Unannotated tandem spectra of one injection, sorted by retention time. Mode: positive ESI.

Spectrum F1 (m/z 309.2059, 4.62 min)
# very strong (above 50% of base peak)
113.0598
# strong (20-50%)
85.0652, 95.0495
# medium (5-20%)
57.0341, 67.0547, 81.0702, 93.0702, 109.0648, 131.0855, 135.0802, 249.1460, 275.1616
# weak (below 5%)
217.1582, 277.1407

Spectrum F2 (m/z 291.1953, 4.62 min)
# very strong (above 50% of base peak)
109.0650, 135.0803
# medium (5-20%)
55.0184, 57.0341, 67.0548, 79.0547, 81.0704, 91.0546, 93.0702, 95.0859, 105.0701, 107.0858, 131.0854, 145.1010

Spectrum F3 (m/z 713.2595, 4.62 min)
# very strong (above 50% of base peak)
177.0544
# strong (20-50%)
145.0283
# medium (5-20%)
131.0491
# weak (below 5%)
117.0335, 137.0592, 161.0596, 189.0543, 311.0915

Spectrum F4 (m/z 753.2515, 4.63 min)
# very strong (above 50% of base peak)
131.0491, 159.0412, 177.0547, 185.0570, 380.1233, 753.2497
# strong (20-50%)
132.0527, 172.0494, 175.0362, 216.0393, 244.0713, 365.0995
# medium (5-20%)
171.0416, 379.1160

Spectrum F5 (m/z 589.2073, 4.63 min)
# very strong (above 50% of base peak)
189.0544
# strong (20-50%)
137.0596, 161.0595, 175.0752, 205.0494, 297.1124
# medium (5-20%)
151.0752, 163.0753, 177.0908, 189.0903, 201.0542, 247.0600, 265.0856, 293.1169

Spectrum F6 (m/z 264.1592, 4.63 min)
# very strong (above 50% of base peak)
123.0441, 166.0497
# strong (20-50%)
95.0495, 149.0232
# medium (5-20%)
57.0705, 81.0339, 111.0443, 264.1588
# weak (below 5%)
93.0337, 167.0533

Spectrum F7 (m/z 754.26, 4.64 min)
# very strong (above 50% of base peak)
159.0414, 185.0571, 365.1006, 380.1229
# strong (20-50%)
171.0412, 172.0493, 175.0363, 177.0543, 201.0526, 216.0390, 244.0709, 381.1272, 754.2506
# medium (5-20%)
379.1142

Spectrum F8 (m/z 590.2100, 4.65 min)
# very strong (above 50% of base peak)
189.0544
# strong (20-50%)
137.0596, 161.0595, 175.0752
# medium (5-20%)
151.0750, 163.0752, 177.0907, 189.0904, 190.0579, 205.0492, 247.0596, 265.0855, 293.1168, 297.1122

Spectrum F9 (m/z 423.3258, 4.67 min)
# very strong (above 50% of base peak)
81.0703, 95.0859, 107.0857, 109.1014, 121.1014, 123.1168, 239.1792, 377.3196
# strong (20-50%)
69.0704, 119.0855, 133.1011, 135.1167, 147.1169, 185.1322

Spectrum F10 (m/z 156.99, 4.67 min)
# very strong (above 50% of base peak)
115.9641
# strong (20-50%)
74.9380, 106.9921, 125.0025
# medium (5-20%)
92.9484, 97.0079, 133.9745
# weak (below 5%)
78.9975

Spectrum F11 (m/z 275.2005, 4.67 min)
# very strong (above 50% of base peak)
81.0703, 105.0702, 119.0857, 133.1011, 145.1011, 147.1167, 159.1166, 173.1322, 275.2002
# strong (20-50%)
91.0545, 93.0702, 107.0856, 121.1013, 131.0855

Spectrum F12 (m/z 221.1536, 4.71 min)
# very strong (above 50% of base peak)
161.1322, 221.1533
# strong (20-50%)
133.1010
# medium (5-20%)
81.0701, 85.0287, 95.0857, 107.0856, 119.0855, 121.1012, 135.1165, 151.0751, 165.0907, 179.1431, 203.1428

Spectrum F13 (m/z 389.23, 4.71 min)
# very strong (above 50% of base peak)
389.2288
# weak (below 5%)
67.0546, 89.0598, 152.8931, 264.1445

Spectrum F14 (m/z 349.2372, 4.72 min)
# very strong (above 50% of base peak)
67.0548, 69.0704, 81.0703, 91.0546, 93.0702, 95.0859, 105.0701, 107.0857, 119.0854, 131.0854, 133.1010, 145.1009, 147.1168, 275.2002

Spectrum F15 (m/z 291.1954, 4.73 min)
# very strong (above 50% of base peak)
79.0546, 81.0703, 119.0857, 147.0802
# strong (20-50%)
55.0549, 67.0547, 93.0703, 95.0859, 105.0702, 107.0858, 117.0699, 121.0648, 135.0802, 145.1010

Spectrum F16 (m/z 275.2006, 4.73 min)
# very strong (above 50% of base peak)
105.0701, 119.0856, 133.1012, 147.1166, 275.2004
# strong (20-50%)
69.0704, 81.0704, 91.0546, 93.0703, 95.0858, 107.0858, 131.0855, 145.1009, 159.1165

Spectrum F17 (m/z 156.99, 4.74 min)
# very strong (above 50% of base peak)
115.9642
# strong (20-50%)
74.9380, 106.9922, 125.0025
# medium (5-20%)
92.9484, 97.0079, 133.9746
# weak (below 5%)
72.9376, 78.9975, 110.0714, 113.9637, 126.9556

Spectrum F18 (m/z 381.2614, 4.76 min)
# very strong (above 50% of base peak)
381.2605
# medium (5-20%)
81.0701, 111.0805, 119.0854, 321.2404

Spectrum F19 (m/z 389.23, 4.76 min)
# very strong (above 50% of base peak)
389.2281
# medium (5-20%)
67.0547, 69.0705, 81.0703, 91.0550, 93.0703, 107.8887, 133.1012, 254.8918

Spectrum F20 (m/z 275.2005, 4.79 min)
# very strong (above 50% of base peak)
105.0701, 119.0856, 133.1011, 147.1167, 275.2002
# strong (20-50%)
55.0549, 67.0548, 81.0703, 91.0546, 93.0702, 95.0857, 107.0858, 131.0855, 145.1011

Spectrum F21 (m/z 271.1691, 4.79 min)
# very strong (above 50% of base peak)
109.0650, 171.1166, 195.1168, 213.1271
# strong (20-50%)
93.0701, 95.0860, 105.0700, 107.0857, 113.9638, 135.0803, 145.1011, 169.1009, 211.1479, 271.1675

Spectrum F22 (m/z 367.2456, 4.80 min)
# very strong (above 50% of base peak)
367.2450
# medium (5-20%)
81.0704, 105.0701, 275.2011
# weak (below 5%)
69.0705, 83.0859, 93.0701, 95.0861, 107.0860, 145.1011, 151.1111, 183.1862, 212.2508, 268.8885

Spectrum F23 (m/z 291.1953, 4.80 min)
# very strong (above 50% of base peak)
67.0549, 71.0861, 79.0547, 81.0705, 93.0702, 95.0859, 107.0494, 107.0856, 111.0807, 135.0803, 163.1114, 179.1066, 291.1945
# strong (20-50%)
119.0855

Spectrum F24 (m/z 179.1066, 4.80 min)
# very strong (above 50% of base peak)
179.1065
# strong (20-50%)
133.1012, 137.0597, 161.0960
# medium (5-20%)
81.0703, 93.0701, 95.0857, 105.0701, 107.0857, 109.0651, 134.9559, 150.9508, 155.9745, 174.9845

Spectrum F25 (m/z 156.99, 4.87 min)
# very strong (above 50% of base peak)
115.9642
# strong (20-50%)
74.9380, 106.9922, 125.0025
# medium (5-20%)
92.9484, 97.0078, 133.9745
# weak (below 5%)
78.9975, 110.0714, 126.9555

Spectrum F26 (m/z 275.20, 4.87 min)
# very strong (above 50% of base peak)
105.0702, 119.0856, 133.1012, 147.1167, 275.2004
# strong (20-50%)
69.0705, 81.0704, 91.0546, 93.0704, 107.0858, 121.1012, 145.1018, 159.1165, 191.1427

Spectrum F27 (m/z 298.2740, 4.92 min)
# very strong (above 50% of base peak)
67.0548, 69.0704, 81.0703, 95.0858, 280.2630
# strong (20-50%)
55.0549, 56.0502, 79.0547, 83.0858, 93.0703, 109.1014, 121.1011, 250.2527, 262.2520

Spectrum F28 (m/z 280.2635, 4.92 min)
# very strong (above 50% of base peak)
67.0548, 81.0703, 95.0858, 280.2631
# strong (20-50%)
55.0549, 69.0704, 79.0547, 82.0656, 83.0859, 91.0545, 93.0703, 109.1013, 250.2530, 262.2518

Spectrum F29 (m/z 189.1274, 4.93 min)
# very strong (above 50% of base peak)
171.1166, 189.1272
# strong (20-50%)
156.0931, 159.1166
# medium (5-20%)
69.0340, 105.0699, 119.0856, 133.1009, 143.0855, 145.1011, 147.0803, 147.1170, 174.1037
# weak (below 5%)
172.1197

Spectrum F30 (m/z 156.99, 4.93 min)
# very strong (above 50% of base peak)
115.9642
# strong (20-50%)
74.9380, 125.0025
# medium (5-20%)
92.9484, 97.0079, 106.9921, 133.9745
# weak (below 5%)
78.9975

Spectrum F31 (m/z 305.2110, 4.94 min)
# very strong (above 50% of base peak)
79.0547, 81.0703, 93.0701, 107.0856, 119.0856, 135.0805, 145.1006, 147.0802
# strong (20-50%)
67.0549, 95.0859, 97.1016, 109.0649, 117.0697, 131.0854

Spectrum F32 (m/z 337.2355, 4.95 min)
# very strong (above 50% of base peak)
337.2353
# medium (5-20%)
67.0547, 69.0704, 81.0703, 95.0859, 97.0650, 105.0699, 107.0858, 109.1013, 119.0858, 121.1014, 135.1167, 149.0964, 175.1490

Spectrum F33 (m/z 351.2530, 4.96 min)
# very strong (above 50% of base peak)
81.0704, 93.0702, 95.0859, 105.0702, 107.0858, 119.0856, 121.1012, 133.1013, 135.1167, 147.1167, 161.1322, 259.2054
# strong (20-50%)
67.0547, 79.0547

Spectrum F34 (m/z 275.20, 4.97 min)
# very strong (above 50% of base peak)
91.0546, 105.0701, 119.0855, 133.1010, 147.1167, 275.2002
# strong (20-50%)
67.0548, 81.0704, 93.0701, 95.0859, 107.0855, 131.0857, 145.1008, 159.1163

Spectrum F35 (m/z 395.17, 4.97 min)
# very strong (above 50% of base peak)
98.0967, 197.2010
# strong (20-50%)
311.1167, 377.3522
# medium (5-20%)
182.1536
# weak (below 5%)
99.1000, 180.1744, 198.1850, 312.1194

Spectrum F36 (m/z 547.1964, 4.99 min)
# very strong (above 50% of base peak)
177.0544
# strong (20-50%)
145.0281, 339.1223
# medium (5-20%)
293.0805, 321.1114, 505.1853
# weak (below 5%)
117.0335, 178.0581, 293.1161, 325.1071, 340.1272

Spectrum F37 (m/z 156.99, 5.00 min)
# very strong (above 50% of base peak)
115.9641
# strong (20-50%)
74.9380, 125.0024
# medium (5-20%)
92.9484, 97.0078, 106.9921, 133.9745

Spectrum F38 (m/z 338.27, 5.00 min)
# very strong (above 50% of base peak)
62.0606
# strong (20-50%)
71.0860, 81.0702, 99.0807, 107.0856, 320.2580
# medium (5-20%)
93.0701, 95.0857, 119.0856, 147.1167, 161.1321, 165.1275, 179.1429, 222.1854

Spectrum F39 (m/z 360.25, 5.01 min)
# very strong (above 50% of base peak)
109.1017, 245.1517, 263.1609, 278.8022, 323.0914

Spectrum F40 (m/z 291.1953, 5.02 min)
# very strong (above 50% of base peak)
81.0703, 119.0856, 145.1011, 147.0803
# strong (20-50%)
55.0549, 67.0548, 79.0547, 93.0702, 97.1015, 107.0857, 117.0699, 125.0961, 131.0854, 273.1844

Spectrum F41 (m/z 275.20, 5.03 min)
# very strong (above 50% of base peak)
91.0546, 105.0702, 119.0856, 133.1011, 147.1167, 275.2004
# strong (20-50%)
67.0548, 81.0703, 93.0702, 95.0859, 107.0858, 131.0854, 135.0802, 145.1014

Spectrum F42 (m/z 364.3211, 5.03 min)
# very strong (above 50% of base peak)
91.0546, 256.2633
# strong (20-50%)
272.2581, 364.3206
# medium (5-20%)
88.0760, 102.0916, 118.0862, 242.2475, 257.2668
# weak (below 5%)
254.2480

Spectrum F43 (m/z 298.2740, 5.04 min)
# very strong (above 50% of base peak)
67.0549, 69.0705, 81.0704, 83.0861, 95.0859, 280.2633
# strong (20-50%)
55.0550, 79.0547, 93.0706, 97.1015, 107.0858, 109.1012, 133.1010, 250.2533

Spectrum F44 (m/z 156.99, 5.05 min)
# very strong (above 50% of base peak)
115.9642
# strong (20-50%)
74.9381, 125.0026, 133.9746
# medium (5-20%)
92.9484, 97.0080, 106.9922
# weak (below 5%)
78.9975, 110.0715

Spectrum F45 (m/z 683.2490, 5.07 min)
# very strong (above 50% of base peak)
177.0545
# strong (20-50%)
145.0283, 147.0440
# medium (5-20%)
281.0805
# weak (below 5%)
117.0334, 178.0575

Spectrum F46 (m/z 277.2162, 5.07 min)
# very strong (above 50% of base peak)
81.0704, 93.0703, 107.0858, 121.1014, 135.1168, 137.0596
# strong (20-50%)
55.0549, 67.0548, 79.0547, 95.0859, 119.0856, 133.1013, 147.1165, 149.1322

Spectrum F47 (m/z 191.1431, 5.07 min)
# very strong (above 50% of base peak)
107.0858, 109.1014, 173.1325, 191.1429
# strong (20-50%)
67.0548, 71.0497, 105.0701, 121.1012, 131.0854, 133.1011, 147.1166, 149.1326
# medium (5-20%)
85.0652, 93.0703

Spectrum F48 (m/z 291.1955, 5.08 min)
# very strong (above 50% of base peak)
79.0546, 81.0704, 93.0701, 119.0855, 131.0853, 145.1009, 147.0802, 291.1960
# strong (20-50%)
55.0548, 67.0547, 95.0857, 105.0698, 107.0855, 117.0699

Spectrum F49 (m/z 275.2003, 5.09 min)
# very strong (above 50% of base peak)
91.0545, 105.0701, 119.0856, 133.1011, 147.1166, 275.2002
# strong (20-50%)
81.0704, 93.0702, 95.0858, 107.0856, 131.0855, 145.1009, 159.1169, 161.1326

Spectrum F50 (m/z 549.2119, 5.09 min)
# very strong (above 50% of base peak)
177.0544
# strong (20-50%)
145.0282
# medium (5-20%)
131.0489, 137.0595, 167.0703, 191.0705, 325.1081, 351.1235, 367.1178
# weak (below 5%)
178.0584, 295.0955, 327.1227, 339.1221

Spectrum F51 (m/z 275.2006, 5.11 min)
# very strong (above 50% of base peak)
81.0704, 93.0703, 105.0702, 133.1012, 147.1168, 275.2005
# strong (20-50%)
67.0549, 91.0547, 95.0859, 107.0858, 109.0651, 119.0857, 131.0856, 145.1012

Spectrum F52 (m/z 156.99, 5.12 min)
# very strong (above 50% of base peak)
115.9642
# strong (20-50%)
74.9381, 125.0026, 133.9746
# medium (5-20%)
92.9484, 97.0079, 106.9922

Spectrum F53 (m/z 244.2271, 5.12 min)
# very strong (above 50% of base peak)
62.0607
# medium (5-20%)
57.0706, 71.0862, 85.1017, 95.0859, 109.1013, 227.2002
# weak (below 5%)
83.0861, 210.8832, 226.2165

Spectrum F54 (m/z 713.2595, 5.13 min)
# very strong (above 50% of base peak)
177.0546
# strong (20-50%)
145.0283
# medium (5-20%)
151.0389, 311.0917
# weak (below 5%)
117.0336, 161.0595, 178.0579, 205.0493, 283.0966, 293.1169, 297.1116, 325.1425

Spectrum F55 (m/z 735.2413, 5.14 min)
# very strong (above 50% of base peak)
137.0597, 177.0546
# strong (20-50%)
145.0284, 184.0496, 735.2382
# medium (5-20%)
131.0494, 510.1665, 541.1816
# weak (below 5%)
161.0596, 185.0561, 293.1180, 297.1113, 347.1251, 526.1600

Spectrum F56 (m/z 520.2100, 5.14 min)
# very strong (above 50% of base peak)
177.0546
# strong (20-50%)
145.0284
# medium (5-20%)
137.0597, 178.0580, 295.0961, 297.1119, 337.1069
# weak (below 5%)
117.0338, 146.0316, 161.0597, 209.0805, 277.0855, 309.1123, 338.1107

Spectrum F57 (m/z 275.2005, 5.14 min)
# very strong (above 50% of base peak)
105.0701, 133.1012, 147.1169, 275.2005
# strong (20-50%)
81.0704, 91.0546, 93.0703, 95.0859, 107.0858, 119.0858, 131.0856, 145.1010, 159.1167, 257.1898

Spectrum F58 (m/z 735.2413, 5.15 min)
# very strong (above 50% of base peak)
137.0596, 177.0546
# strong (20-50%)
145.0283, 184.0494, 735.2414
# medium (5-20%)
131.0494, 138.0633, 178.0578, 185.0554, 297.1112, 510.1647, 541.1816, 542.1913
# weak (below 5%)
347.1245

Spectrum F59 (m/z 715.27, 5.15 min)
# very strong (above 50% of base peak)
177.0546
# strong (20-50%)
145.0284, 178.0579
# medium (5-20%)
146.0317, 151.0390, 179.0597, 311.0922, 312.0947
# weak (below 5%)
117.0338, 161.0596, 297.1115, 298.1151

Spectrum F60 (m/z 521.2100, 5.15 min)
# very strong (above 50% of base peak)
177.0545, 178.0579
# strong (20-50%)
145.0283
# medium (5-20%)
137.0596, 138.0631, 146.0317, 179.0593, 296.1007, 297.1120, 298.1154, 337.1059, 338.1099
# weak (below 5%)
264.0729, 278.0902

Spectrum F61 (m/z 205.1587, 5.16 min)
# very strong (above 50% of base peak)
149.0961
# strong (20-50%)
205.1587
# medium (5-20%)
93.0702, 105.0702, 107.0858, 113.9638, 121.1015, 150.0997, 163.1114, 167.1065
# weak (below 5%)
131.0854

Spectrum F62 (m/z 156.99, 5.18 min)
# very strong (above 50% of base peak)
115.9643
# strong (20-50%)
74.9381
# medium (5-20%)
92.9486, 97.0080, 106.9923, 125.0027, 133.9747

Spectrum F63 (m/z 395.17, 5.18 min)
# very strong (above 50% of base peak)
98.0968, 311.1171
# medium (5-20%)
182.1539
# weak (below 5%)
312.1197

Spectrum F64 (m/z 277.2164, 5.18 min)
# very strong (above 50% of base peak)
93.0703, 121.1012, 137.0597
# strong (20-50%)
67.0548, 79.0547, 81.0704, 95.0859, 107.0858, 135.1169, 149.1326
# medium (5-20%)
69.0704, 109.1013, 147.1168, 277.2163

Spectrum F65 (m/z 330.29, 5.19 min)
# very strong (above 50% of base peak)
74.0606
# strong (20-50%)
75.0638
# medium (5-20%)
60.0450
# weak (below 5%)
56.0502

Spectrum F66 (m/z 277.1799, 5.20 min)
# very strong (above 50% of base peak)
137.0597
# medium (5-20%)
67.0548, 69.0704, 79.0547, 81.0704, 93.0703, 95.0859, 107.0858, 109.0650, 111.0443, 121.1013, 133.1012, 135.1168
# weak (below 5%)
147.1167

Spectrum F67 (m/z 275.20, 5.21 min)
# very strong (above 50% of base peak)
93.0702, 105.0701, 119.0856, 133.1011, 145.1014, 147.1165, 275.2002
# strong (20-50%)
67.0548, 79.0546, 81.0705, 91.0544, 95.0858, 107.0858, 131.0854

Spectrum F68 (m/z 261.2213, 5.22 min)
# very strong (above 50% of base peak)
79.0547, 81.0704, 93.0703, 95.0859, 107.0858, 121.1013, 135.1169, 149.1324, 163.1481, 243.2107, 261.2211
# strong (20-50%)
67.0548, 109.1015, 133.1012

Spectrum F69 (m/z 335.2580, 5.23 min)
# very strong (above 50% of base peak)
67.0549, 81.0704, 95.0859, 109.1015
# strong (20-50%)
57.0342, 79.0548, 93.0702, 107.0858, 121.1013, 135.1168, 147.1167, 149.1324, 261.2209, 335.2583

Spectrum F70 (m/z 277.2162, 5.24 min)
# very strong (above 50% of base peak)
93.0703, 135.1168, 137.0596
# strong (20-50%)
67.0549, 79.0547, 81.0704, 95.0859, 107.0858, 121.1013, 149.1324
# medium (5-20%)
69.0705, 109.1014, 133.1013, 277.2167

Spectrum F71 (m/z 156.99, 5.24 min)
# very strong (above 50% of base peak)
115.9643
# strong (20-50%)
74.9381, 125.0026
# medium (5-20%)
92.9485, 97.0080, 106.9922, 133.9747
# weak (below 5%)
78.9975

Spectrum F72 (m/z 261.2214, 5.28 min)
# very strong (above 50% of base peak)
79.0546, 81.0704, 93.0703, 95.0858, 107.0857, 121.1012, 135.1165, 149.1322, 243.2105
# strong (20-50%)
119.0856, 133.1007, 145.1010, 159.1171, 261.2211

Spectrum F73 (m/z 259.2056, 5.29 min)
# very strong (above 50% of base peak)
133.1012, 159.1167, 173.1324
# strong (20-50%)
105.0702, 117.0702, 119.0855, 131.0856, 143.0853, 145.1009, 147.1167, 171.1166, 185.1323, 199.1479, 259.2055

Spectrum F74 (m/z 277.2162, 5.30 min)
# very strong (above 50% of base peak)
79.0547, 93.0702, 107.0857, 121.1013, 135.1168
# strong (20-50%)
67.0548, 81.0703, 95.0858, 149.1324
# medium (5-20%)
55.0549, 69.0705, 105.0700, 109.1013, 133.1011

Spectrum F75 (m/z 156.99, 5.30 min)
# very strong (above 50% of base peak)
115.9642
# strong (20-50%)
74.9380, 125.0025
# medium (5-20%)
92.9484, 97.0079, 106.9922, 133.9746
# weak (below 5%)
110.0714

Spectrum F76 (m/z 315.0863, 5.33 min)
# very strong (above 50% of base peak)
165.0546, 283.0598
# medium (5-20%)
151.0390, 199.0753, 227.0702, 255.0652, 315.0866
# weak (below 5%)
166.0577, 284.0627

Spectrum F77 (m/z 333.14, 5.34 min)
# very strong (above 50% of base peak)
174.9900, 185.0108, 189.0057, 315.1631
# strong (20-50%)
131.0003, 140.9844, 143.0005, 155.0000, 167.0000, 169.0159, 177.0210, 199.0260, 203.0207, 283.0595

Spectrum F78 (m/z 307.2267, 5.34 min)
# very strong (above 50% of base peak)
55.0549, 67.0550, 79.0547, 81.0703, 93.0704, 97.1016, 107.0494, 107.0859, 125.0962, 149.0962
# strong (20-50%)
95.0495, 105.0703, 109.1015, 119.0857

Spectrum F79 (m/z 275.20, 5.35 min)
# very strong (above 50% of base peak)
91.0545, 105.0700, 119.0856, 133.1012, 147.1168, 275.2005
# strong (20-50%)
55.0550, 64.0934, 69.0705, 81.0703, 93.0702, 95.0858, 107.0857, 131.0856

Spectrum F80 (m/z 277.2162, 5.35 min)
# very strong (above 50% of base peak)
79.0548, 93.0703, 107.0859, 121.1014, 135.1169
# strong (20-50%)
67.0548, 81.0704, 95.0860, 149.1324
# medium (5-20%)
55.0550, 69.0705, 109.1015, 119.0858, 133.1013

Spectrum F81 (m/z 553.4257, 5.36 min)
# very strong (above 50% of base peak)
67.0549, 81.0704, 93.0701, 95.0859, 107.0860, 109.1015, 119.0859, 133.1013, 145.1013, 157.1012, 159.1171, 171.1170, 185.1325, 553.4277

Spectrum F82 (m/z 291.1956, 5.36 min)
# very strong (above 50% of base peak)
81.0703, 91.0546, 97.1014, 119.0856, 131.0854, 147.0802
# strong (20-50%)
55.0549, 67.0548, 79.0547, 93.0702, 105.0702, 107.0858, 125.0960, 145.1011

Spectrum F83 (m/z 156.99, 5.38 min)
# very strong (above 50% of base peak)
115.9642
# strong (20-50%)
74.9380, 133.9745
# medium (5-20%)
92.9484, 97.0079, 106.9922, 125.0025

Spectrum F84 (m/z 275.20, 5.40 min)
# very strong (above 50% of base peak)
105.0701, 119.0856, 133.1011, 147.1166, 275.2002
# strong (20-50%)
67.0548, 81.0703, 91.0546, 93.0702, 95.0858, 107.0857, 131.0853, 145.1011, 159.1166

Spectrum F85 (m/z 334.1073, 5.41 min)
# very strong (above 50% of base peak)
318.0757, 319.0834, 334.1070
# strong (20-50%)
290.0806
# medium (5-20%)
304.0605, 320.0869
# weak (below 5%)
189.0051, 302.0815

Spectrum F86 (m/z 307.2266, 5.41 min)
# very strong (above 50% of base peak)
71.0861, 99.0806, 151.1116, 177.1271
# strong (20-50%)
67.0549, 79.0546, 81.0701, 93.0701, 95.0858, 109.1012, 133.1009, 161.0959, 163.1110, 192.1371

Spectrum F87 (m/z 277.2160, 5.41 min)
# very strong (above 50% of base peak)
79.0547, 93.0703, 107.0858, 121.1013, 135.1168
# strong (20-50%)
67.0548, 81.0703, 95.0859, 149.1324
# medium (5-20%)
55.0550, 69.0704, 109.1014, 133.1012, 277.2158

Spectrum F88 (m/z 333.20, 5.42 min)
# very strong (above 50% of base peak)
290.0810, 318.0758, 319.0837
# medium (5-20%)
60.0450, 174.9903, 302.0818, 304.0588, 333.2029

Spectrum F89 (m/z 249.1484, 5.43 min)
# very strong (above 50% of base peak)
137.0596
# medium (5-20%)
79.0547, 81.0703, 107.0858, 109.0650, 111.0442
# weak (below 5%)
93.0702, 95.0859, 119.0856, 125.0597, 135.0804, 138.0629, 151.0753, 185.1322

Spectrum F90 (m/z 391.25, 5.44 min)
# very strong (above 50% of base peak)
149.0238, 289.1419, 391.2468
# medium (5-20%)
57.0708, 71.0863, 137.0600, 290.1452
# weak (below 5%)
307.1522

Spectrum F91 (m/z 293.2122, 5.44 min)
# very strong (above 50% of base peak)
55.0552, 67.0552, 79.0552, 81.0708, 93.0707, 95.0864, 105.0708, 107.0863, 119.0864, 121.1020, 133.1019, 219.1756
# strong (20-50%)
83.0864, 91.0550

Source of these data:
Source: Euphorbiaceae
Instrument: Q-Exactive Plus
Preparation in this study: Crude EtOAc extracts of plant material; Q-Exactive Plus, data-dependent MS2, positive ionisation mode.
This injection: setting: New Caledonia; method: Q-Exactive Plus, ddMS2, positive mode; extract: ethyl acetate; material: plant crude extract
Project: New Caledonian Euphorbiaceae part1
